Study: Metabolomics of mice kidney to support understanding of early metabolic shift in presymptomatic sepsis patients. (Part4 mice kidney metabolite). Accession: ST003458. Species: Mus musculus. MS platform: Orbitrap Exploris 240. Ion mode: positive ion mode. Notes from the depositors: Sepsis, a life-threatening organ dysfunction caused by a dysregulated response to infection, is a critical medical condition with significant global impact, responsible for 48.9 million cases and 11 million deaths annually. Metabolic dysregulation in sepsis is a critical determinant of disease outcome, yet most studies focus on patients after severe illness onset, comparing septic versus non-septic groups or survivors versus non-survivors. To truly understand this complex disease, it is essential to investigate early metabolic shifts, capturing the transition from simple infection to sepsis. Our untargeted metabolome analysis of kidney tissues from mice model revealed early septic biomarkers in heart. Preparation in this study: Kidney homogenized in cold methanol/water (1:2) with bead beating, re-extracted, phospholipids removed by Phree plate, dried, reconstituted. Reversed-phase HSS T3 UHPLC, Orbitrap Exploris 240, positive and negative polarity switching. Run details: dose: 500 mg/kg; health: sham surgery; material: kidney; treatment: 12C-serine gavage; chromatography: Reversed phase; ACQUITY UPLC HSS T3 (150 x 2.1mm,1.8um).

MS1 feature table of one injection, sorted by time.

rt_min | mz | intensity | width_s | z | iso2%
1.39 | 68.129 | 2.0e5 | 3 | - | -
1.40 | 85.028 | 1.8e6 | 2 | - | -
1.40 | 203.086 | 8.0e5 | 13 | - | -
1.40 | 73.969 | 4.1e5 | 29 | - | -
1.40 | 248.124 | 3.9e5 | 3 | - | -
1.40 | 191.102 | 3.4e5 | 3 | - | -
1.40 | 275.135 | 3.4e5 | 3 | - | -
1.42 | 69.045 | 5.4e5 | 7 | - | -
1.43 | 247.042 | 1.1e6 | 3 | - | -
1.43 | 235.092 | 4.9e5 | 3 | - | -
1.43 | 189.039 | 2.0e5 | 2 | - | -
1.43 | 294.118 | 2.0e5 | 2 | - | -
1.45 | 114.091 | 7.7e5 | 3 | - | -
1.45 | 132.102 | 3.4e5 | 5 | - | -
1.46 | 204.087 | 1.2e6 | 5 | - | -
1.46 | 304.162 | 1.1e6 | 3 | 1 | -
1.46 | 186.076 | 5.6e5 | 5 | - | -
1.46 | 260.053 | 3.7e5 | 5 | - | -
1.46 | 205.082 | 2.9e5 | 2 | - | -
1.46 | 72.081 | 2.7e5 | 3 | - | -
1.46 | 221.113 | 2.4e5 | 3 | - | -
1.46 | 233.150 | 2.1e5 | 3 | - | -
1.47 | 337.161 | 1.9e6 | 3 | 1 | -
1.47 | 215.995 | 1.0e6 | 3 | - | -
1.47 | 285.053 | 7.7e5 | 3 | - | -
1.47 | 222.097 | 7.7e5 | 4 | - | -
1.47 | 399.108 | 7.1e5 | 2 | - | -
1.47 | 161.092 | 6.5e5 | 3 | - | -
1.47 | 138.052 | 5.7e5 | 2 | - | -
1.47 | 231.134 | 4.1e5 | 3 | - | -
1.47 | 162.076 | 3.4e5 | 3 | - | -
1.47 | 422.099 | 3.0e5 | 2 | - | -
1.47 | 384.144 | 3.0e5 | 2 | - | -
1.47 | 465.169 | 2.0e5 | 3 | - | -
1.48 | 117.959 | 1.3e6 | 9 | - | -
1.49 | 137.071 | 1.5e6 | 3 | - | -
1.49 | 244.079 | 1.1e6 | 5 | 1 | -
1.50 | 168.087 | 1.7e6 | 3 | - | -
1.50 | 189.135 | 1.1e6 | 3 | - | -
1.50 | 150.076 | 9.6e5 | 3 | - | -
1.50 | 133.050 | 3.9e5 | 3 | - | -
1.50 | 132.066 | 3.4e5 | 3 | - | -
1.50 | 250.985 | 2.2e5 | 3 | - | -
1.50 | 189.016 | 2.1e5 | 2 | - | -
1.51 | 176.128 | 8.3e5 | 3 | - | -
1.51 | 247.042 | 4.0e5 | 5 | - | -
1.51 | 294.118 | 3.1e5 | 3 | - | -
1.54 | 192.123 | 5.3e5 | 3 | - | -
1.54 | 273.119 | 4.3e5 | 3 | - | -
1.54 | 289.151 | 4.1e5 | 3 | - | -
1.54 | 289.047 | 1.9e5 | 3 | - | -
1.55 | 133.074 | 1.3e6 | 3 | - | -
1.55 | 134.027 | 1.1e6 | 2 | - | -
1.55 | 259.140 | 9.9e5 | 3 | - | -
1.55 | 308.134 | 6.9e5 | 2 | - | -
1.55 | 204.123 | 5.1e5 | 3 | - | -
1.55 | 162.956 | 4.9e5 | 3 | - | -
1.55 | 296.134 | 4.9e5 | 5 | - | -
1.55 | 218.150 | 4.4e5 | 2 | - | -
1.55 | 130.086 | 3.6e5 | 3 | - | -
1.55 | 100.076 | 3.6e5 | 3 | - | -
1.55 | 88.022 | 3.4e5 | 3 | - | -
1.55 | 232.001 | 2.7e5 | 3 | - | -
1.55 | 201.632 | 2.6e5 | 3 | - | -
1.55 | 186.113 | 2.6e5 | 2 | - | -
1.55 | 252.144 | 2.5e5 | 3 | - | -
1.55 | 80.049 | 2.5e5 | 15 | - | -
1.55 | 220.118 | 2.3e5 | 2 | - | -
1.55 | 118.123 | 2.1e5 | 3 | - | -
1.55 | 249.156 | 2.1e5 | 3 | - | -
1.55 | 163.940 | 2.0e5 | 3 | - | -
1.55 | 339.140 | 2.0e5 | 2 | - | -
1.55 | 187.071 | 1.9e5 | 3 | - | -
1.55 | 119.959 | 1.9e5 | 35 | - | -
1.55 | 205.082 | 1.9e5 | 4 | - | -
1.55 | 134.961 | 1.8e5 | 19 | - | -
1.56 | 246.181 | 1.9e6 | 3 | - | -
1.56 | 201.087 | 9.0e5 | 4 | 1 | -
1.56 | 191.103 | 8.6e5 | 3 | - | -
1.56 | 347.229 | 6.2e5 | 3 | - | -
1.56 | 249.108 | 6.1e5 | 2 | - | -
1.56 | 148.060 | 4.1e5 | 3 | - | -
1.56 | 188.128 | 3.5e5 | 3 | - | -
1.56 | 218.114 | 2.4e5 | 3 | - | -
1.56 | 102.055 | 2.2e5 | 4 | - | -
1.56 | 119.016 | 1.9e5 | 2 | - | -
1.56 | 172.992 | 1.9e5 | 26 | - | -
1.58 | 255.145 | 1.0e6 | 3 | 1 | -
1.58 | 244.129 | 3.6e5 | 3 | - | -
1.58 | 210.061 | 3.5e5 | 3 | - | -
1.58 | 313.310 | 1.9e5 | 314 | - | -
1.59 | 152.071 | 1.2e6 | 3 | 1 | -
1.59 | 225.123 | 1.0e6 | 3 | 1 | -
1.59 | 242.087 | 1.8e5 | 13 | - | -
1.59 | 224.077 | 1.8e5 | 16 | - | -
1.60 | 361.165 | 6.0e5 | 3 | 1 | -
1.62 | 247.140 | 1.0e6 | 4 | 1 | -
1.62 | 459.184 | 5.4e5 | 3 | - | -
1.62 | 260.124 | 5.3e5 | 3 | 1 | -
1.62 | 277.103 | 5.0e5 | 4 | 1 | -
1.62 | 259.092 | 4.9e5 | 4 | 1 | -
1.62 | 521.106 | 4.2e5 | 3 | 1 | 49
1.62 | 252.078 | 3.4e5 | 3 | - | -
1.62 | 132.102 | 2.7e5 | 4 | - | -
1.62 | 292.018 | 2.3e5 | 4 | - | -
1.63 | 116.107 | 3.0e5 | 2 | 1 | -
1.63 | 246.091 | 2.6e5 | 4 | - | -
1.64 | 161.092 | 1.4e6 | 4 | - | -
1.64 | 144.065 | 1.1e6 | 3 | 1 | -
1.65 | 175.108 | 7.4e5 | 4 | 1 | -
1.66 | 217.118 | 5.0e5 | 4 | 1 | -
1.66 | 174.112 | 3.6e5 | 4 | - | -
1.66 | 236.113 | 2.6e5 | 9 | - | -
1.66 | 187.058 | 2.1e5 | 4 | - | -
1.68 | 217.068 | 2.3e5 | 4 | - | -
1.69 | 303.166 | 6.5e5 | 4 | - | -
1.69 | 89.964 | 5.6e5 | 9 | - | -
1.70 | 188.115 | 2.1e5 | 4 | 2 | -
1.72 | 74.096 | 1.6e6 | 4 | 1 | -
1.72 | 189.123 | 5.2e5 | 4 | 1 | -
1.72 | 248.113 | 5.1e5 | 4 | 1 | -
1.72 | 141.066 | 3.4e5 | 4 | - | -
1.72 | 190.107 | 2.3e5 | 4 | - | -
1.75 | 69.045 | 5.2e5 | 56 | - | -
1.76 | 144.048 | 4.6e5 | 4 | - | -
1.76 | 204.147 | 2.5e5 | 4 | - | -
1.77 | 187.108 | 1.4e6 | 4 | 1 | -
1.77 | 117.959 | 1.4e6 | 6 | - | -
1.77 | 176.139 | 8.2e5 | 3 | 1 | -
1.77 | 117.066 | 3.8e5 | 3 | - | -
1.77 | 171.076 | 1.8e5 | 4 | - | -
1.78 | 232.129 | 8.1e5 | 3 | 1 | -
1.78 | 123.055 | 1.8e5 | 23 | - | -
1.80 | 360.224 | 8.8e5 | 3 | 1 | -
1.80 | 263.124 | 3.5e5 | 3 | - | -
1.80 | 173.092 | 2.4e5 | 3 | - | -
1.80 | 260.124 | 2.2e5 | 3 | - | -
1.81 | 229.129 | 1.9e6 | 3 | 1 | -
1.81 | 229.118 | 1.8e6 | 3 | 1 | -
1.81 | 399.145 | 1.2e6 | 3 | 1 | -
1.81 | 278.117 | 8.5e5 | 3 | 1 | -
1.81 | 269.113 | 6.6e5 | 3 | 1 | -
1.81 | 89.964 | 5.2e5 | 15 | - | -
1.82 | 255.098 | 1.5e6 | 3 | 1 | -
1.82 | 123.055 | 1.1e6 | 3 | 1 | -
1.82 | 235.119 | 4.6e5 | 3 | - | -
1.82 | 301.151 | 4.6e5 | 4 | 1 | -
1.82 | 324.059 | 3.3e5 | 3 | 1 | -
1.82 | 353.054 | 2.5e5 | 3 | - | -
1.83 | 119.090 | 1.1e6 | 3 | 1 | -
1.83 | 73.084 | 9.5e5 | 3 | - | -
1.83 | 160.133 | 7.5e5 | 3 | 1 | -
1.83 | 218.011 | 7.3e5 | 3 | - | -
1.83 | 289.085 | 7.1e5 | 3 | - | -
1.83 | 406.163 | 5.6e5 | 3 | 1 | -
1.83 | 405.156 | 5.0e5 | 3 | - | -
1.83 | 116.107 | 2.9e5 | 3 | - | -
1.83 | 693.233 | 2.3e5 | 3 | - | -
1.83 | 522.235 | 1.9e5 | 3 | - | -
1.84 | 278.153 | 9.2e5 | 3 | 1 | -
1.84 | 176.164 | 2.9e5 | 3 | - | -
1.85 | 177.087 | 9.7e5 | 3 | 1 | -
1.86 | 181.120 | 3.9e5 | 3 | - | -
1.86 | 101.060 | 2.3e5 | 4 | - | -
1.86 | 287.117 | 2.1e5 | 3 | - | -
1.88 | 358.113 | 1.6e6 | 3 | 1 | -
1.88 | 80.049 | 1.5e6 | 10 | 1 | -
1.88 | 144.048 | 1.3e6 | 3 | - | -
1.88 | 222.112 | 1.0e6 | 6 | - | -
1.88 | 104.071 | 6.3e5 | 4 | - | -
1.88 | 123.075 | 2.1e5 | 3 | - | -
1.89 | 256.275 | 6.3e5 | 3 | - | -
1.89 | 245.113 | 4.2e5 | 3 | - | -
1.89 | 207.098 | 3.6e5 | 3 | - | -
1.89 | 255.145 | 3.5e5 | 3 | - | -
1.89 | 140.143 | 3.2e5 | 3 | - | -
1.89 | 167.091 | 2.7e5 | 17 | - | -
1.89 | 233.113 | 2.5e5 | 3 | - | -
1.89 | 244.111 | 2.2e5 | 3 | - | -
1.89 | 173.165 | 1.9e5 | 3 | - | -
1.89 | 395.411 | 1.8e5 | 2 | - | -
1.90 | 246.156 | 7.9e5 | 3 | - | -
1.90 | 185.128 | 2.8e5 | 8 | 2 | -
1.90 | 180.069 | 1.9e5 | 3 | 1 | -
1.91 | 134.081 | 1.1e6 | 3 | - | -
1.91 | 118.123 | 4.4e5 | 3 | - | -
1.91 | 74.060 | 3.0e5 | 3 | - | -
1.91 | 369.250 | 2.5e5 | 9 | 1 | -
1.92 | 273.156 | 4.0e5 | 3 | 1 | -
1.92 | 73.969 | 3.0e5 | 18 | - | -
1.93 | 84.044 | 2.0e6 | 4 | 1 | -
1.93 | 145.050 | 1.2e6 | 3 | 1 | -
1.93 | 287.135 | 2.9e5 | 3 | 1 | -
1.93 | 184.058 | 2.8e5 | 3 | - | -
1.93 | 132.958 | 2.6e5 | 35 | - | -
1.93 | 262.001 | 2.5e5 | 3 | - | -
1.93 | 144.066 | 2.2e5 | 4 | - | -
1.93 | 79.021 | 1.9e5 | 3 | - | -
1.95 | 173.092 | 5.2e5 | 4 | 1 | 9
1.95 | 289.187 | 3.2e5 | 3 | 1 | -
